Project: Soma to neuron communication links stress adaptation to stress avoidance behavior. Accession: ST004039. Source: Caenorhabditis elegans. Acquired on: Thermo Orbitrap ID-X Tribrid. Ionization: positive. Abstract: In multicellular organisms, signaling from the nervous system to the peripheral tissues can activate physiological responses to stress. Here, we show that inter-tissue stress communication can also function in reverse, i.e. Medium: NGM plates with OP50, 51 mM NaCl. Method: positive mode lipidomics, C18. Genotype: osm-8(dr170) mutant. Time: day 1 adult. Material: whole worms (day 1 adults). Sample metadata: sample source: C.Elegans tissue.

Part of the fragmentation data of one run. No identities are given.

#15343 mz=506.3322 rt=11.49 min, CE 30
{"mz": [88.112,97.064,123.081,438.670,72.913],
 "abundance": [1.000,0.501,0.383,0.355,0.347]}

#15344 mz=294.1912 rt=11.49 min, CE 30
{"mz": [177.844,248.013,79.420,101.577,65.175,69.525],
 "abundance": [1.000,0.966,0.956,0.772,0.741,0.719]}

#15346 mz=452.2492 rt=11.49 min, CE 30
{"mz": [239.149,133.086,329.666,218.213,64.957],
 "abundance": [1.000,0.829,0.618,0.616,0.568]}

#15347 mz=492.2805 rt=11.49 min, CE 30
{"mz": [102.128,101.060,184.559,59.087,244.677],
 "abundance": [1.000,0.487,0.480,0.462,0.438]}

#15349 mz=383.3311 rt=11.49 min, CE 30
{"mz": [383.331,167.712,305.467,51.558,60.658,189.900,100.870,125.598],
 "abundance": [1.000,0.253,0.249,0.245,0.241,0.237,0.233,0.231]}

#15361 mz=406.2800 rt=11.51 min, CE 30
{"mz": [88.112,50.456,95.849,65.262],
 "abundance": [1.000,0.528,0.512,0.485]}

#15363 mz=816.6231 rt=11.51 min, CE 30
{"mz": [184.073,758.576,104.424,91.614],
 "abundance": [1.000,0.076,0.023,0.022]}

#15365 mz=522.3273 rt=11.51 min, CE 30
{"mz": [90.483,57.473,90.031,56.359,59.110,123.080],
 "abundance": [1.000,0.952,0.937,0.866,0.794,0.760]}

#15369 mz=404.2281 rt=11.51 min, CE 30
{"mz": [88.112,55.826,87.239,107.687],
 "abundance": [1.000,0.303,0.303,0.281]}

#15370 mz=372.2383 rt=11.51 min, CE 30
{"mz": [88.112,58.995,191.843,59.060,62.094,99.903,245.992],
 "abundance": [1.000,0.351,0.350,0.344,0.331,0.313,0.303]}

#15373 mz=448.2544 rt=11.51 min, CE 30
{"mz": [88.112,51.684,257.079,205.412,226.353,227.978],
 "abundance": [1.000,0.305,0.293,0.282,0.267,0.243]}

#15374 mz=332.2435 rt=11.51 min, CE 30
{"mz": [172.302,177.826,314.393,97.387,64.700,121.266],
 "abundance": [1.000,0.945,0.918,0.917,0.865,0.838]}

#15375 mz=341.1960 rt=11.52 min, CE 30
{"mz": [301.963,155.074,142.040,276.850,123.081],
 "abundance": [1.000,0.876,0.816,0.788,0.733]}

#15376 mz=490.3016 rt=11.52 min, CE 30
{"mz": [88.112,59.060,77.955,151.064],
 "abundance": [1.000,0.625,0.346,0.292]}

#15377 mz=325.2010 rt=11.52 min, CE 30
{"mz": [139.978,63.846],
 "abundance": [1.000,0.936]}

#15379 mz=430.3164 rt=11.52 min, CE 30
{"mz": [88.112,136.321,59.060,273.622,268.489,98.702],
 "abundance": [1.000,0.374,0.356,0.355,0.312,0.308]}

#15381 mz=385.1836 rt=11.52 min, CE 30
{"mz": [109.065,97.065,367.723,194.190,88.112,57.069,95.905],
 "abundance": [1.000,0.682,0.568,0.565,0.560,0.505,0.472]}

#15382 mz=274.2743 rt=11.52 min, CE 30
{"mz": [274.274,193.122,239.128,113.060,257.138,117.851,101.115,272.208,73.079],
 "abundance": [1.000,0.294,0.273,0.206,0.185,0.182,0.175,0.164,0.158]}

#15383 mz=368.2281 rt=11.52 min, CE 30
{"mz": [137.194,54.595,124.584,89.076],
 "abundance": [1.000,0.846,0.820,0.700]}

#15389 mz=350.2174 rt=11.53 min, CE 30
{"mz": [151.494,56.854,52.702,172.454,77.573,74.107],
 "abundance": [1.000,0.861,0.858,0.842,0.839,0.784]}

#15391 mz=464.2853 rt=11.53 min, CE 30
{"mz": [74.096,88.112,100.938,97.064],
 "abundance": [1.000,0.827,0.685,0.663]}

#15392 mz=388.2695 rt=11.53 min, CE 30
{"mz": [88.112,76.137,61.030,116.779,84.125,72.738],
 "abundance": [1.000,0.203,0.196,0.190,0.187,0.181]}

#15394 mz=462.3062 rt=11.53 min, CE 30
{"mz": [88.111,59.060,183.669,246.910,63.645],
 "abundance": [1.000,0.482,0.459,0.435,0.417]}

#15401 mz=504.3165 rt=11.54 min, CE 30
{"mz": [88.112,102.127,196.134,498.498],
 "abundance": [1.000,0.751,0.661,0.645]}

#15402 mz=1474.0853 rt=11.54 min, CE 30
{"mz": [184.073,758.570,184.052,304.985,1386.646],
 "abundance": [1.000,0.141,0.039,0.035,0.032]}

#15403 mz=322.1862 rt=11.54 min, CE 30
{"mz": [150.915,292.009,273.022,68.022,228.808,167.086,69.905],
 "abundance": [1.000,0.998,0.957,0.953,0.878,0.868,0.773]}

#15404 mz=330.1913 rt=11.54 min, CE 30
{"mz": [88.112,316.551,97.209,211.352,76.915,77.134],
 "abundance": [1.000,0.924,0.831,0.763,0.712,0.711]}

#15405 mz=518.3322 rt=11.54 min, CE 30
{"mz": [88.112,97.980,65.982,442.313],
 "abundance": [1.000,0.843,0.822,0.803]}

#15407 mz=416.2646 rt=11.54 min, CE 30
{"mz": [88.112,71.106,123.066,75.082,98.994],
 "abundance": [1.000,0.468,0.464,0.452,0.448]}

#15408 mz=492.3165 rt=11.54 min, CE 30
{"mz": [102.127,88.112,94.929,182.811],
 "abundance": [1.000,0.832,0.456,0.426]}

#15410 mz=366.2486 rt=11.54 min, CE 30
{"mz": [305.276,94.845],
 "abundance": [1.000,0.921]}

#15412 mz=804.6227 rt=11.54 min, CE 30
{"mz": [184.073,355.324,419.132,246.719],
 "abundance": [1.000,0.095,0.094,0.078]}

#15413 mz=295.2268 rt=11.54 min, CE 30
{"mz": [178.072,142.944,171.215],
 "abundance": [1.000,0.992,0.956]}

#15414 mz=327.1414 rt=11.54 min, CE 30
{"mz": [259.046,126.081,174.803,176.842],
 "abundance": [1.000,0.895,0.826,0.770]}

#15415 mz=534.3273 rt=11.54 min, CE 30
{"mz": [275.998,100.969,71.105,68.229,163.621,83.213,60.649],
 "abundance": [1.000,0.984,0.931,0.906,0.858,0.854,0.825]}

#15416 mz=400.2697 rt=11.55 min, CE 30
{"mz": [88.112,163.793,275.220,106.054],
 "abundance": [1.000,0.425,0.387,0.375]}

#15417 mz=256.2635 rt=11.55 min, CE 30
{"mz": [256.265,183.734,92.800,107.152],
 "abundance": [1.000,0.162,0.157,0.149]}

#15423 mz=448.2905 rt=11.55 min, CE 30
{"mz": [88.112,390.452,235.997,79.994,322.769],
 "abundance": [1.000,0.288,0.280,0.264,0.258]}

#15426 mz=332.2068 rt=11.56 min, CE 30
{"mz": [77.920,73.371,121.321,147.556,203.106],
 "abundance": [1.000,0.940,0.913,0.905,0.877]}

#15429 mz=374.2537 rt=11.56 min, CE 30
{"mz": [88.112,305.890,71.043,169.085,52.912,199.236,319.104,159.899,183.926],
 "abundance": [1.000,0.598,0.589,0.587,0.583,0.559,0.533,0.508,0.506]}
